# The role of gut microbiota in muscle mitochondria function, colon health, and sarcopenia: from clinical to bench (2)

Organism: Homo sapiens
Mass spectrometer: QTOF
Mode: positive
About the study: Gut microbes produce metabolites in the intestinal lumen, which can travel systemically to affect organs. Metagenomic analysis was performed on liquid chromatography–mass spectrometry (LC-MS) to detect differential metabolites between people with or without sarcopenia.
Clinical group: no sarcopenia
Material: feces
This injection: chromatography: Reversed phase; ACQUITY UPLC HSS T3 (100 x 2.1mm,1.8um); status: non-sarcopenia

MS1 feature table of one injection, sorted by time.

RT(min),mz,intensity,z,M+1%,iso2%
2.48,57.071,3.1e2,-,-,-
2.49,272.197,1.2e3,-,-,-
2.49,192.138,1.0e3,-,-,-
2.49,69.070,4.0e2,-,-,-
2.50,296.161,1.5e3,-,-,-
2.50,103.123,1.4e3,-,-,-
2.50,209.163,1.0e3,-,-,-
2.50,295.166,8.2e2,-,-,-
2.50,254.150,7.6e2,-,-,-
2.50,291.207,4.1e2,-,-,-
2.50,186.149,2.9e2,-,-,-
2.50,242.150,7.9e2,-,-,-
2.50,228.134,7.5e2,-,-,-
2.50,310.187,6.0e2,-,-,-
2.50,102.092,3.8e2,-,-,-
2.51,234.149,3.6e2,-,-,-
2.52,185.012,1.7e3,-,-,-
2.52,270.144,9.2e2,-,-,-
2.52,198.124,9.1e2,-,-,-
2.52,349.184,8.2e2,-,-,-
2.52,278.186,7.8e2,-,-,-
2.52,303.170,5.2e2,-,-,-
2.52,191.025,4.9e2,-,-,-
2.52,260.066,4.8e2,-,-,-
2.53,298.128,1.2e3,1,24,-
2.53,167.002,5.5e2,-,-,-
2.53,259.997,5.1e2,-,-,-
2.53,178.134,4.9e2,-,-,-
2.53,294.179,3.6e2,-,-,-
2.53,250.144,3.5e2,-,-,-
2.53,320.111,3.5e2,-,-,-
2.53,101.060,2.9e2,-,-,-
2.53,202.102,2.8e2,-,-,-
2.53,91.015,2.7e2,-,-,-
2.54,118.086,4.9e2,-,-,-
2.54,213.196,4.9e2,-,-,-
2.54,351.227,3.3e2,-,-,-
2.55,263.141,9.8e2,-,-,-
2.55,266.139,8.2e2,-,-,-
2.55,272.233,7.3e2,-,-,-
2.55,182.116,6.8e2,-,-,-
2.55,142.123,4.9e2,-,-,-
2.55,104.107,4.5e2,-,-,-
2.55,104.993,4.0e2,-,-,-
2.55,243.147,3.8e2,-,-,-
2.55,190.050,8.6e2,-,-,-
2.55,331.222,7.4e2,-,-,-
2.55,313.186,4.4e2,-,-,-
2.55,91.055,4.2e2,-,-,-
2.55,159.993,3.1e2,-,-,-
2.55,455.213,3.0e2,-,-,-
2.56,314.207,1.1e3,-,-,-
2.56,184.144,6.2e2,-,-,-
2.56,264.159,5.4e2,-,-,-
2.56,180.102,3.4e2,-,-,-
2.56,289.938,2.8e2,-,-,-
2.57,120.081,1.2e3,-,-,-
2.57,200.140,7.4e2,-,-,-
2.57,268.155,4.7e2,-,-,-
2.57,309.181,4.4e2,-,-,-
2.57,270.181,3.7e2,-,-,-
2.57,211.058,3.5e2,-,-,-
2.57,187.145,2.9e2,-,-,-
2.57,97.065,2.5e2,-,-,-
2.58,279.144,1.2e3,-,-,-
2.58,217.155,9.1e2,-,-,-
2.58,114.066,4.7e2,-,-,-
2.58,359.228,4.6e2,-,-,-
2.58,199.096,3.5e2,-,-,-
2.59,299.175,1.2e3,-,-,-
2.59,358.200,7.4e2,-,-,-
2.59,386.227,6.8e2,-,-,-
2.59,326.038,6.4e2,-,-,-
2.59,257.186,4.8e2,-,-,-
2.59,281.149,4.4e2,-,-,-
2.59,393.178,4.1e2,-,-,-
2.59,136.923,2.8e2,-,-,-
2.60,262.683,4.6e2,-,-,-
2.60,130.087,3.8e2,-,-,-
2.60,298.178,3.7e2,-,-,-
2.60,197.118,3.6e2,-,-,-
2.60,203.117,3.6e2,-,-,-
2.60,181.086,3.0e2,-,-,-
2.60,126.022,2.6e2,-,-,-
2.60,312.239,8.0e2,-,-,-
2.60,316.223,6.4e2,-,-,-
2.60,331.198,5.9e2,-,-,-
2.60,304.202,5.8e2,-,-,-
2.60,581.255,4.2e2,-,-,-
2.60,312.190,3.0e2,-,-,-
2.60,176.989,2.7e2,-,-,-
2.61,314.180,1.2e3,-,-,-
2.61,287.207,8.7e2,-,-,-
2.61,297.181,7.5e2,-,-,-
2.61,297.155,6.6e2,-,-,-
2.61,267.168,5.6e2,-,-,-
2.61,180.138,5.5e2,-,-,-
2.61,207.149,5.5e2,-,-,-
2.61,71.953,2.7e2,-,-,-
2.62,330.238,7.3e2,-,-,-
2.62,253.105,5.3e2,-,-,-
2.62,114.092,5.0e2,-,-,-
2.62,296.161,4.3e2,-,-,-
2.62,209.079,4.2e2,-,-,-
2.63,339.212,5.1e2,-,-,-
2.63,269.113,4.2e2,-,-,-
2.63,382.244,3.0e2,-,-,-
2.64,172.097,7.5e2,-,-,-
2.65,480.208,6.0e2,-,-,-
2.65,154.087,5.8e2,-,-,-
2.65,210.112,5.3e2,-,-,-
2.65,309.190,3.6e2,-,-,-
2.65,365.158,1.3e3,-,-,-
2.65,246.080,1.1e3,-,-,-
2.65,198.124,3.7e2,-,-,-
2.65,130.065,3.2e2,-,-,-
2.66,321.131,1.3e3,-,-,-
2.66,301.209,1.2e3,-,-,-
2.66,180.113,8.9e2,-,-,-
2.66,138.055,7.9e2,-,-,-
2.66,345.213,6.9e2,-,-,-
2.66,254.102,2.7e2,-,-,-
2.67,319.151,9.5e2,-,-,-
2.67,279.080,5.5e2,-,-,-
2.67,252.160,5.1e2,-,-,-
2.67,129.103,3.4e2,-,-,-
2.68,185.128,1.4e3,-,-,-
2.68,115.087,1.1e3,-,-,-
2.68,254.139,4.8e2,-,-,-
2.68,307.202,4.2e2,-,-,-
2.68,437.190,3.7e2,-,-,-
2.69,207.110,1.1e3,-,-,-
2.69,290.175,1.1e3,-,-,-
2.69,313.187,9.3e2,-,-,-
2.69,411.187,6.3e2,-,-,-
2.69,296.196,5.5e2,-,-,-
2.69,325.177,5.0e2,-,-,-
2.69,464.202,3.0e2,-,-,-
2.70,295.165,1.5e3,1,23,-
2.70,263.141,9.4e2,-,-,-
2.70,257.186,5.5e2,-,-,-
2.70,251.089,4.2e2,-,-,-
2.70,400.209,2.8e2,-,-,-
2.70,331.222,8.3e2,-,-,-
2.70,81.034,3.6e2,-,-,-
2.70,191.022,3.4e2,-,-,-
2.70,136.924,3.1e2,-,-,-
2.71,309.181,1.2e3,-,-,-
2.71,286.249,9.6e2,-,-,-
2.71,285.190,5.5e2,-,-,-
2.71,229.154,5.0e2,-,-,-
2.71,128.107,3.9e2,-,-,-
2.71,310.174,3.4e2,-,-,-
2.72,145.133,1.4e3,-,-,-
2.72,159.149,6.6e2,-,-,-
2.72,224.142,5.2e2,-,-,-
2.72,181.086,3.1e2,-,-,-
2.73,359.228,5.8e2,-,-,-
2.73,303.227,4.9e2,-,-,-
2.73,194.118,4.1e2,-,-,-
2.73,241.155,3.4e2,-,-,-
2.73,306.169,3.3e2,-,-,-
2.73,97.065,3.2e2,-,-,-
2.73,155.107,3.0e2,-,-,-
2.74,177.948,2.9e2,-,-,-
2.75,236.164,1.3e3,-,-,-
2.75,444.243,8.9e2,-,-,-
2.75,201.047,8.2e2,-,-,-
2.75,260.103,6.7e2,-,-,-
2.75,300.096,6.3e2,-,-,-
2.75,169.085,5.7e2,-,-,-
2.75,87.044,5.3e2,-,-,-
2.75,449.198,4.2e2,-,-,-
2.75,264.135,4.0e2,-,-,-
2.75,155.070,3.9e2,-,-,-
2.75,91.015,2.8e2,-,-,-
2.75,151.075,6.4e2,-,-,-
2.75,261.134,6.3e2,-,-,-
2.75,197.118,4.5e2,-,-,-
2.75,334.223,3.8e2,-,-,-
2.75,127.076,3.6e2,-,-,-
2.75,288.192,3.4e2,-,-,-
2.75,357.214,2.5e2,-,-,-
2.76,120.081,1.2e3,-,-,-
2.76,180.102,7.9e2,-,-,-
2.76,267.168,7.8e2,-,-,-
2.76,211.095,7.0e2,-,-,-
2.76,213.112,6.0e2,-,-,-
2.76,137.060,4.8e2,-,-,-
2.76,312.192,4.2e2,-,-,-
2.76,141.091,4.2e2,-,-,-
2.76,322.176,3.6e2,-,-,-
2.77,259.042,1.1e3,-,-,-
2.77,268.118,7.8e2,-,-,-
2.77,300.068,6.6e2,-,-,-
2.77,240.007,5.1e2,-,-,-
2.77,218.017,4.7e2,-,-,-
2.77,334.176,3.5e2,-,-,-
2.77,189.139,3.5e2,-,-,-
2.77,299.172,2.4e2,-,-,-
2.78,259.165,1.1e3,-,-,-
2.78,367.149,6.2e2,-,-,-
2.78,281.147,6.0e2,-,-,-
2.78,266.175,4.4e2,-,-,-
2.78,334.027,3.6e2,-,-,-
2.78,183.102,2.9e2,-,-,-
2.78,360.211,2.5e2,-,-,-
2.79,341.218,1.4e3,-,-,-
2.79,324.156,4.6e2,-,-,-
2.79,239.139,1.3e3,-,-,-
2.79,307.201,4.9e2,-,-,-
2.79,285.192,4.0e2,-,-,-
2.79,300.019,3.5e2,-,-,-
2.79,461.275,3.2e2,-,-,-
2.80,143.073,1.2e3,-,-,-
2.80,117.070,8.4e2,-,-,-
2.80,300.192,7.9e2,-,-,-
2.80,117.057,6.2e2,-,-,-
2.80,132.081,5.7e2,-,-,-
2.80,115.054,4.8e2,-,-,-
2.80,98.962,4.4e2,-,-,-
2.80,283.167,4.0e2,-,-,-
2.80,389.205,3.5e2,-,-,-
2.81,201.069,1.4e3,-,-,-
2.81,293.222,9.2e2,-,-,-
2.81,310.147,8.6e2,-,-,-
2.81,298.097,7.2e2,-,-,-
2.81,379.135,7.2e2,-,-,-
2.81,91.055,5.7e2,-,-,-
2.81,201.196,4.7e2,-,-,-
2.81,332.218,4.2e2,-,-,-
2.82,186.106,1.4e3,-,-,-
2.82,102.091,8.9e2,-,-,-
2.82,345.213,6.6e2,-,-,-
2.82,229.067,4.9e2,-,-,-
2.82,298.176,4.4e2,-,-,-
2.82,391.222,3.7e2,-,-,-
2.82,293.150,3.6e2,-,-,-
2.83,196.097,1.2e3,-,-,-
2.83,318.194,1.1e3,-,-,-
2.83,337.213,4.2e2,-,-,-
2.83,311.151,3.1e2,-,-,-
2.84,333.120,1.1e3,-,-,-
2.84,377.141,4.6e2,-,-,-
2.84,218.176,4.3e2,-,-,-
2.85,363.163,1.7e3,-,-,-
2.85,358.207,1.5e3,-,-,-
2.85,302.208,1.0e3,-,-,-
2.85,172.097,5.8e2,-,-,-
2.85,241.154,4.9e2,-,-,-
2.85,324.188,4.6e2,-,-,-
2.86,154.086,5.1e2,-,-,-
2.86,247.108,5.0e2,-,-,-
2.86,341.181,4.3e2,-,-,-
2.86,209.079,4.1e2,-,-,-
2.87,221.165,1.6e3,-,-,-
2.87,279.207,1.4e3,-,-,-
2.87,114.092,1.1e3,-,-,-
2.87,153.091,7.6e2,-,-,-
2.87,288.191,6.4e2,-,-,-
2.87,297.129,3.7e2,-,-,-
2.87,295.116,2.9e2,-,-,-
2.87,226.121,2.7e2,-,-,-
2.88,370.212,4.9e2,-,-,-
2.88,286.249,4.0e2,-,-,-
2.88,268.157,2.9e2,-,-,-
2.89,365.157,1.3e3,-,-,-
2.89,207.149,8.8e2,-,-,-
2.89,283.115,5.0e2,-,-,-
2.89,251.090,3.7e2,-,-,-
2.89,218.138,3.7e2,-,-,-
2.89,311.147,3.0e2,-,-,-
2.89,313.223,1.2e3,-,-,-
2.89,262.119,1.1e3,-,-,-
2.89,183.111,6.8e2,-,-,-
2.89,233.150,4.6e2,-,-,-
2.89,71.953,3.1e2,-,-,-
2.90,296.135,4.1e2,-,-,-
2.90,122.965,3.3e2,-,-,-
2.90,125.026,3.1e2,-,-,-
2.91,234.170,1.1e3,-,-,-
2.91,302.150,6.2e2,-,-,-
2.91,208.134,5.6e2,-,-,-
2.91,104.993,4.2e2,-,-,-
2.92,195.101,6.2e2,-,-,-
2.92,201.069,5.6e2,-,-,-
2.92,303.135,5.6e2,-,-,-
2.92,231.206,4.1e2,-,-,-
2.92,394.233,2.8e2,-,-,-
2.93,336.191,5.4e2,-,-,-
2.93,104.071,4.6e2,-,-,-
2.94,107.049,1.1e3,-,-,-
2.94,217.098,6.5e2,-,-,-
2.94,331.165,4.9e2,-,-,-
2.94,279.169,3.7e2,-,-,-
2.94,239.135,3.5e2,-,-,-
2.94,114.067,3.1e2,-,-,-
2.94,291.145,1.4e3,-,-,-
2.94,204.159,6.5e2,-,-,-
2.94,341.217,6.0e2,-,-,-
2.94,226.090,5.2e2,-,-,-
2.94,274.176,5.0e2,-,-,-
2.94,79.055,4.5e2,-,-,-
2.94,313.190,3.0e2,-,-,-
2.95,231.170,1.1e3,-,-,-
2.95,496.238,1.0e3,-,-,-
2.95,208.060,9.3e2,-,-,-
2.95,474.254,6.0e2,-,-,-
2.95,242.150,4.2e2,-,-,-
2.95,81.034,4.1e2,-,-,-
2.95,166.087,3.3e2,-,-,-
2.96,230.043,7.9e2,-,-,-
2.96,296.159,5.2e2,-,-,-
2.96,132.045,3.9e2,-,-,-
2.96,111.080,3.8e2,-,-,-
2.97,331.222,9.7e2,-,-,-
2.97,85.065,3.2e2,-,-,-
2.97,123.081,3.1e2,-,-,-
2.98,139.075,6.7e2,-,-,-
2.98,225.073,6.6e2,-,-,-
2.98,167.070,6.3e2,-,-,-
2.98,400.123,3.8e2,-,-,-
2.98,237.110,3.8e2,-,-,-
2.98,294.216,2.5e2,-,-,-
2.99,86.097,1.5e3,-,-,-
2.99,297.191,5.7e2,-,-,-
2.99,367.188,5.1e2,-,-,-
2.99,280.154,5.1e2,-,-,-
2.99,97.065,4.3e2,-,-,-
2.99,255.122,4.1e2,-,-,-
2.99,309.131,4.0e2,-,-,-
2.99,328.187,3.5e2,-,-,-
2.99,271.115,2.5e2,-,-,-
2.99,267.169,8.7e2,-,-,-
2.99,196.095,5.5e2,-,-,-
2.99,253.105,5.3e2,-,-,-
2.99,184.099,4.9e2,-,-,-
2.99,155.155,3.9e2,-,-,-
3.00,326.171,5.7e2,-,-,-
3.00,304.166,5.2e2,-,-,-
3.00,316.186,4.6e2,-,-,-
3.00,241.166,4.6e2,-,-,-
3.01,324.202,1.3e3,-,-,-
3.01,99.044,1.1e3,-,-,-
3.01,195.101,6.4e2,-,-,-
3.01,342.238,5.5e2,-,-,-
3.01,197.079,4.5e2,-,-,-
3.01,93.070,3.4e2,-,-,-
3.02,269.142,6.0e2,-,-,-
3.02,383.231,4.2e2,-,-,-
3.02,327.143,3.8e2,-,-,-
3.03,273.123,7.2e2,-,-,-
3.03,274.181,6.7e2,-,-,-
3.03,195.112,6.7e2,-,-,-
3.03,95.086,5.9e2,-,-,-
3.03,330.190,4.3e2,-,-,-
3.03,270.182,4.2e2,-,-,-
3.03,311.146,3.3e2,-,-,-
3.04,217.155,1.2e3,-,-,-
3.04,113.097,9.9e2,-,-,-
3.04,267.121,8.9e2,-,-,-
3.04,264.071,5.4e2,-,-,-
3.04,411.284,5.4e2,-,-,-
3.04,109.064,5.1e2,-,-,-
3.04,113.986,4.7e2,-,-,-
3.04,283.065,4.5e2,-,-,-
3.04,364.189,3.6e2,-,-,-
3.04,223.044,1.5e3,-,-,-
3.04,245.129,7.6e2,-,-,-
3.04,207.079,6.7e2,-,-,-
3.04,127.076,4.3e2,-,-,-
3.04,268.164,4.2e2,-,-,-
3.04,338.204,4.2e2,-,-,-
3.05,310.176,6.0e2,-,-,-
3.05,242.150,5.4e2,-,-,-
3.05,416.212,4.6e2,-,-,-
3.05,283.115,4.4e2,-,-,-
3.06,407.188,1.3e3,-,-,-
3.06,236.164,9.8e2,-,-,-
3.06,339.166,8.1e2,-,-,-
3.06,421.167,5.6e2,-,-,-
3.06,212.176,5.2e2,-,-,-
3.07,313.223,6.2e2,-,-,-
3.08,214.086,1.1e3,-,-,-
3.08,346.221,4.8e2,-,-,-
3.08,201.993,4.3e2,-,-,-
3.08,215.089,4.2e2,-,-,-
3.08,143.073,3.7e2,-,-,-
3.08,357.181,2.7e2,-,-,-
3.09,127.007,1.3e3,-,-,-
3.09,247.165,6.3e2,-,-,-
3.09,168.081,4.6e2,-,-,-
3.09,243.018,4.4e2,-,-,-
3.09,184.096,3.0e2,-,-,-
3.09,120.080,7.1e2,-,-,-
3.09,269.138,6.6e2,-,-,-
3.09,168.033,5.2e2,-,-,-
3.09,187.028,4.5e2,-,-,-
3.10,330.238,7.1e2,-,-,-
3.10,155.155,5.6e2,-,-,-
